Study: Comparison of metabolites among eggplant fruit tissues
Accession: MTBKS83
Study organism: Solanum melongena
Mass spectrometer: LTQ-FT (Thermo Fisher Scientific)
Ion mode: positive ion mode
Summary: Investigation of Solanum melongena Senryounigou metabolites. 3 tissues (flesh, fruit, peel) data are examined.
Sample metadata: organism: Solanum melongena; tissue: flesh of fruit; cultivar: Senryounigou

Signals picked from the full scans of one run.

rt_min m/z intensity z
27.32 378.016 2.0e3 -
27.32 1118.855 1.2e3 -
27.32 607.266 6.1e2 -
27.32 391.275 5.8e2 -
27.36 391.284 1.9e3 -
27.36 609.229 1.6e3 -
27.36 561.353 1.3e3 -
27.36 1139.565 1.1e3 -
27.36 189.015 8.6e2 -
27.40 1494.828 1.3e3 -
27.40 626.280 1.2e3 -
27.40 522.344 6.9e2 -
27.44 1142.662 9.0e2 -
27.48 1118.813 2.7e3 -
27.48 551.351 2.6e3 -
27.48 249.206 1.5e3 -
27.48 1119.639 1.3e3 -
27.52 655.333 2.8e3 -
27.52 552.330 2.0e3 -
27.52 810.393 1.5e3 -
27.52 810.349 1.4e3 -
27.52 637.324 1.2e3 -
27.52 1124.738 1.0e3 -
27.52 1119.557 9.8e2 -
27.52 1102.828 9.4e2 -
27.52 714.518 7.0e2 -
27.56 1139.741 1.2e3 -
27.56 609.319 6.6e2 -
27.56 540.926 6.3e2 -
27.59 1123.704 2.4e3 -
27.59 810.461 2.0e3 -
27.59 565.229 1.2e3 -
27.59 496.373 7.3e2 -
27.59 1123.624 6.5e2 -
27.63 266.232 2.2e3 -
27.63 1134.745 1.1e3 -
27.63 810.984 8.4e2 -
27.67 566.310 2.5e3 -
27.67 378.016 2.1e3 -
27.67 496.366 1.2e3 -
